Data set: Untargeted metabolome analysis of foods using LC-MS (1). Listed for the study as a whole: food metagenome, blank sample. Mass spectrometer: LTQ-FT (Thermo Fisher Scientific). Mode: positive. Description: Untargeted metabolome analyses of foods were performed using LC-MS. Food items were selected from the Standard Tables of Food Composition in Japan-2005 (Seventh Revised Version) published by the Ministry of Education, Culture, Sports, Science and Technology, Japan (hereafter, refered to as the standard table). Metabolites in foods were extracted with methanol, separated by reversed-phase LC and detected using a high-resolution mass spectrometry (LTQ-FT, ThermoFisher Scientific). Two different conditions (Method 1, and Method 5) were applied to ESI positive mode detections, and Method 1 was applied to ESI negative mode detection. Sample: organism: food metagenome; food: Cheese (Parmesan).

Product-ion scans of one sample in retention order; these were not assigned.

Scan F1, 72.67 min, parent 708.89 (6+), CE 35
579.8727;15
686.6912;19
690.7347;15
692.1874;38
747.4606;31
762.2188;16
781.2925;41
781.9263;21
795.4030;41
801.7266;65
804.0103;21
824.7388;19
883.0315;36
935.9944;30
976.5135;54
1000.8434;20
1001.6880;21
1841.2594;17
1885.2078;17
1896.4205;23
1940.1554;44
1943.1437;34
1951.5496;53
1961.5237;16
1963.1395;48
1969.7028;22
1971.7615;18
1972.7411;16
1978.7318;29
1979.7094;87
1987.6473;39
1988.3700;76
1990.3840;17
1994.5266;81
1995.6116;100
1997.4808;62

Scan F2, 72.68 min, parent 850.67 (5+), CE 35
827.7445;8
830.7343;6
882.3808;6
883.0510;7
891.1424;7
919.2869;10
940.5876;8
944.6706;7
951.6873;15
969.4451;8
971.7482;6
972.7244;6
976.7387;54
997.2429;27
1001.3420;60
1002.5148;9
1815.5574;8
1832.2323;15
1879.2474;10
1880.2937;10
1910.2936;8
1922.9642;7
1929.8025;20
1941.4818;8
1946.4923;9
1949.1476;17
1953.8617;11
1975.2968;7
1984.8456;81
1986.4347;23
1990.1019;11
1991.3274;17
1992.2184;8
1995.5487;27
1998.8448;7
1999.9177;100

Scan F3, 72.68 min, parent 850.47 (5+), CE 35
809.2036;7
827.1638;6
834.8909;9
882.7543;8
919.6148;12
951.4890;17
952.1382;6
969.8832;12
972.2458;8
976.5435;41
992.5071;6
997.0525;15
1001.4751;69
1002.5993;7
1907.8655;10
1934.4684;16
1938.5084;76
1944.7415;22
1951.7657;26
1953.5426;21
1955.8427;19
1958.1234;7
1963.9218;39
1971.6165;9
1976.4159;7
1978.5790;7
1980.6189;8
1981.9470;7
1982.9221;100
1984.5411;10
1985.9996;21
1988.5911;16
1991.5118;12
1993.9240;11
1997.9963;8
1999.3181;6

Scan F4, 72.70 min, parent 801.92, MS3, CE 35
443.2169;6
605.6442;18
633.9556;5
683.4516;8
694.5583;7
738.1024;11
745.5735;6
746.6922;30
778.4127;100
781.4264;81

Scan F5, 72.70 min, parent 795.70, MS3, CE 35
401.5690;17
472.4536;11
531.1617;25
535.3797;11
559.8503;32
599.6498;67
622.5522;14
690.3381;71
755.2897;100
759.0777;19
761.6465;46
764.2341;95
775.5984;73
784.7052;84

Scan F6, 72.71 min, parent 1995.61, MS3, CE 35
1832.7815;7
1851.9175;2
1855.1548;4
1877.1235;2
1892.9478;2
1894.8176;3
1899.3611;4
1910.3496;9
1915.6584;3
1928.7805;13
1930.4202;2
1933.0540;42
1938.0208;2
1940.8123;10
1942.9910;4
1946.0012;3
1948.0134;4
1949.5120;2
1958.8052;8
1959.7417;8
1962.1853;10
1963.5945;4
1964.6494;2
1966.3308;11
1972.5457;16
1973.4143;2
1975.2336;11
1977.7268;15
1979.1953;17
1980.3557;100
1982.0920;12
1983.8152;15
1984.6057;13
1988.3025;5

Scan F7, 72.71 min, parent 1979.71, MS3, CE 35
1839.7529;14
1876.2083;2
1893.8000;7
1894.9568;3
1912.0354;3
1912.8079;8
1913.4338;2
1916.6267;3
1924.9722;3
1926.5427;4
1927.7109;5
1932.3704;40
1933.3936;2
1934.6990;3
1942.7478;3
1948.5618;6
1949.4797;32
1952.9189;4
1957.6260;15
1959.8098;5
1961.1433;4
1962.7397;18
1963.5002;3
1964.4658;2
1966.0183;3
1967.2209;9
1968.4407;35
1969.3423;32
1971.7981;13
1972.7009;10
1973.5310;16
1974.2766;100
1976.4126;10
1977.5881;12

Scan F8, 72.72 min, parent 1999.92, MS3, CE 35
1756.5193;5
1836.8596;4
1863.6309;4
1869.1829;3
1875.0010;3
1906.7263;5
1909.1147;6
1911.2605;6
1917.8071;13
1919.1921;14
1920.0786;3
1925.3582;5
1935.5771;7
1936.3247;3
1949.6545;32
1952.5271;4
1961.8606;5
1967.4675;12
1971.3130;100
1972.4553;76
1973.7712;20
1974.8689;15
1976.2251;37
1977.3228;6
1978.7854;13
1980.5852;4
1981.9402;10
1984.8977;10
1985.8669;3
1986.9973;18
1988.6135;28
1990.9441;6
1992.8459;5
1994.7151;26
1996.3503;54
1997.9724;14

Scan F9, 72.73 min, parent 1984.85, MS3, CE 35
1824.6165;38
1833.5242;22
1866.6606;65
1880.9895;100
1884.6145;18
1890.0586;12
1894.7090;12
1901.2900;10
1904.8396;9
1913.4456;13
1916.2952;12
1918.9094;10
1919.9885;10
1923.8213;8
1927.9111;17
1928.9368;13
1930.7302;8
1936.8508;15
1939.9321;11
1944.1724;27
1946.1289;13
1949.2566;8
1952.3860;11
1954.8083;31
1957.6697;8
1958.3601;12
1963.1433;13
1966.0994;32
1968.1240;53
1969.7410;11
1971.3367;60
1973.1804;28
1977.1990;9
1980.7566;25
1981.7712;9
1982.5701;18

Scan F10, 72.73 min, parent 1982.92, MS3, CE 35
1732.7563;9
1753.0623;10
1823.3967;2
1859.5886;4
1862.7964;2
1867.9397;7
1891.4519;4
1892.0823;4
1897.8711;15
1900.1038;3
1903.2388;9
1905.6233;4
1911.1323;20
1917.0210;4
1919.7244;3
1931.7271;14
1940.3069;11
1942.4187;6
1943.7002;3
1946.2358;3
1952.9368;4
1955.6514;100
1957.9290;27
1958.5574;3
1962.3247;2
1963.7698;52
1965.5251;14
1966.3215;5
1967.4734;5
1970.0042;7
1972.4177;9
1973.6033;4
1976.6650;12
1977.3938;22
1978.3979;2
1980.6902;10

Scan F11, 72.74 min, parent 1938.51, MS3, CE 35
1805.4641;2
1813.8821;4
1819.8857;2
1824.7725;4
1830.2131;8
1831.8777;4
1836.9172;4
1843.3826;2
1850.2390;67
1859.2561;6
1869.0686;2
1872.1475;5
1876.8345;7
1877.6899;2
1879.6089;4
1882.0752;4
1882.8650;2
1887.2468;3
1891.1050;100
1894.5889;2
1897.7683;8
1899.1284;5
1904.0085;16
1905.2488;20
1906.8123;28
1911.8521;23
1913.7983;10
1914.7229;4
1917.6396;7
1920.8530;2
1923.7312;8
1925.4490;6
1927.1614;10
1930.6787;4
1932.7766;5
1935.8853;6

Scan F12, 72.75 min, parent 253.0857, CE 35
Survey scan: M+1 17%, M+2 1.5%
128.9370;8
141.0652;4
151.0606;100
151.9216;21
166.8780;7
170.9217;2
183.2046;4
190.1794;3
196.9296;12
225.1445;11
235.2334;10
238.0104;29
239.1819;5

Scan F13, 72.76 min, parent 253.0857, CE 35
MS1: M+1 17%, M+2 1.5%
128.9526;10
150.9266;100
151.9387;11
179.0194;6
185.0735;6
197.0867;7
225.2348;12
226.2263;4
238.0879;19
239.1650;8

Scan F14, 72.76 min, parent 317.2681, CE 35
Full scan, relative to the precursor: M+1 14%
211.2576;3
224.9190;6
234.2397;4
281.3014;35
298.9657;100
299.8984;8
308.2789;5

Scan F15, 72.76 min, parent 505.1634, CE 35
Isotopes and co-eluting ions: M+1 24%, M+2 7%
253.1347;100
297.2715;3
354.7756;14
356.3361;2
363.6585;3
371.3511;3
373.0966;3
373.9354;3
387.1267;6
387.9903;14
389.3171;4
444.2158;4
447.3256;14
464.4410;12
469.9019;4
486.4391;20
487.2053;7

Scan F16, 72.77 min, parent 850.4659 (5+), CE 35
761.7146;9
801.7856;8
827.2643;5
830.5462;5
840.1447;6
939.5820;6
941.7746;9
950.0698;5
951.7415;6
965.5169;9
969.4504;7
976.5220;49
996.9090;6
998.1298;9
1001.2566;45
1002.0287;28
1881.9110;6
1902.9960;10
1927.1251;5
1930.3356;17
1944.2531;55
1945.3112;6
1946.5155;7
1957.1454;53
1965.0538;5
1966.0033;6
1968.8102;15
1973.4926;11
1974.8243;19
1976.9037;11
1983.9031;100
1985.9310;17
1994.2787;16
1997.1637;8
1997.9000;6
1999.6702;8

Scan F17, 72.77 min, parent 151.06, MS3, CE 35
54.8319;65
107.0577;100
123.0138;59

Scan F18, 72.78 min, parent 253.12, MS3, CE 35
151.2287;100

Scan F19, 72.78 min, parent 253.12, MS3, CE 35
103.0443;7
128.8380;12
150.9865;100
186.6113;9
197.0196;6
238.4093;15

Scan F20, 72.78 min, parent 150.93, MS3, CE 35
95.1238;68
106.8045;100

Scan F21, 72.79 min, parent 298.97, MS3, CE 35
111.1835;25
153.1328;18
168.8558;17
207.1151;62
208.9485;56
224.7663;25
229.1688;36
257.0675;23
271.3862;15
281.4731;100

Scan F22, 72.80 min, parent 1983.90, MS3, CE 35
1779.0845;13
1852.1895;10
1885.3333;6
1892.4919;46
1896.1821;10
1911.0989;6
1912.7146;11
1915.9829;7
1918.3005;7
1920.0344;39
1920.9294;6
1923.8308;7
1925.1543;7
1929.1733;20
1933.3872;100
1934.0676;29
1936.8467;8
1938.3738;8
1940.1685;40
1940.9475;12
1945.8762;13
1949.5623;9
1956.5303;37
1962.1616;57
1964.0510;34
1965.1155;10
1966.1926;7
1971.0208;31
1972.0588;21
1973.4072;17
1974.4917;27
1975.5315;8
1976.9900;15
1978.9758;16
1979.6223;16
1981.6340;16

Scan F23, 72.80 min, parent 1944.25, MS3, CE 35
1740.2576;43
1819.8989;9
1827.7927;7
1836.6643;7
1847.3206;16
1849.1096;6
1852.1204;15
1868.0391;7
1871.5332;100
1882.0344;21
1884.6440;12
1885.2913;15
1885.9524;16
1888.1853;10
1889.7720;9
1891.7124;12
1892.9949;11
1895.5757;19
1900.7241;6
1901.7771;22
1902.8286;6
1903.8979;8
1911.0842;11
1916.5217;77
1918.7439;6
1920.3865;58
1921.2085;32
1922.3977;46
1923.2827;15
1924.2625;21
1930.3130;17
1931.1331;17
1936.0100;53
1938.0232;21
1941.0400;12
1941.8582;7

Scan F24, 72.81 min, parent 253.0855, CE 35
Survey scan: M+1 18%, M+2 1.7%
123.0944;3
129.0404;11
151.0771;100
152.0350;8
178.9247;3
197.1869;3
217.0739;2
225.0146;9
238.1042;13

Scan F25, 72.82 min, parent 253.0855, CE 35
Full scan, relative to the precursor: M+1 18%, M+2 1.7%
128.9743;9
150.9069;100
152.0506;14
167.1058;3
169.1278;3
197.1696;4
225.2372;8
226.2124;4
235.1159;3
238.1112;15
239.0913;4

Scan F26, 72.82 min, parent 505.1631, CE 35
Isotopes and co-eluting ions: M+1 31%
179.1539;2
253.0916;100
355.2676;4
387.1325;3
389.1672;5
468.9924;3

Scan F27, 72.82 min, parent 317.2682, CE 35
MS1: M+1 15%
183.1088;2
281.0931;73
297.2033;4
299.1448;100
300.1542;3

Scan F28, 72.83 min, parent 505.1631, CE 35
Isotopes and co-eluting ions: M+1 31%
245.0708;9
253.2208;100
254.1293;35
291.3043;4
312.9015;5
338.3120;2
344.2367;16
356.0751;5
357.1652;11
372.2247;21
389.1964;12
390.6730;6
407.0207;18
448.2401;7
456.9408;6
460.1491;3
478.4677;15
488.1270;36
497.0052;7

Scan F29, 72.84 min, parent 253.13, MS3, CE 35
178.8300;100

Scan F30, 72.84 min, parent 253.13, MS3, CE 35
107.0649;5
118.9534;4
128.9144;10
141.1428;4
147.9508;4
151.1220;100
151.8891;8
169.2236;2
180.0219;12
184.8050;4
225.1980;7
238.1230;11
253.1329;16

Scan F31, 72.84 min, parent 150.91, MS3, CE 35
94.8920;33
107.0558;96
132.8193;100

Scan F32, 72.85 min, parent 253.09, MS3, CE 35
151.1877;48
167.8779;26
182.0705;11
207.0028;30
238.3057;100

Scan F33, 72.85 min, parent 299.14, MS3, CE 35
202.0670;18
207.1782;7
221.2888;38
223.8284;3
225.1600;18
259.3474;5
263.3619;84
270.9093;12
281.2629;100

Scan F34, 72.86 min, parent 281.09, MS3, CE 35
207.1756;22
263.2823;100

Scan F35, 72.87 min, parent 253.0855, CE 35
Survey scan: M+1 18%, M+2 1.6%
102.8763;4
129.0214;11
151.0074;100
152.0237;17
166.8602;5
177.9625;5
178.9989;8
197.1550;4
225.2291;10
226.1276;4
238.1379;24
239.1456;8

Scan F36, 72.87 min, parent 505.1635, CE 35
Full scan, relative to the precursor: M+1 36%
206.1907;2
253.2462;100
355.2499;7
486.2069;6
487.1856;3

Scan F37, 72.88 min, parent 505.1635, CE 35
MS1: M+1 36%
187.8621;3
196.1954;6
253.0155;83
254.1095;100
262.1833;5
271.1897;3
285.7581;2
329.8233;5
355.2064;9
356.0548;4
357.3881;5
373.7956;5
375.1392;6
388.2124;5
389.1236;9
391.2561;5
400.1542;3
403.4495;3
417.2680;3
421.2364;2
425.0391;7
432.2876;4
455.1104;9
459.8858;3
461.9322;9
474.0206;2
487.4058;5
488.2770;39
489.1656;6
496.7769;5
497.7467;4

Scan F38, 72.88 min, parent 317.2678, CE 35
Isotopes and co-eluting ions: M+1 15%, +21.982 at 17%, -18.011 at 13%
263.1483;2
281.1731;48
299.0486;100

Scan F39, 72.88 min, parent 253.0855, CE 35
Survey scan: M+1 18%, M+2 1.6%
129.0032;9
129.9527;8
146.1725;3
150.9868;65
151.9760;100
153.0639;27
155.1469;2
166.1725;3
167.0527;2
168.1400;6
170.0645;3
171.9398;4
179.8548;10
182.9771;4
195.1290;7
198.1618;7
211.2085;8
226.1616;16
227.1544;3
236.0459;3
237.1992;6
238.2972;4
239.2053;40
240.1609;13

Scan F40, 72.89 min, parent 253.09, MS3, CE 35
75.1721;4
105.1817;5
106.8663;6
128.9999;10
150.9284;100
152.0867;7
167.1022;4
197.2448;4
225.2183;35
238.1372;25
239.0596;4
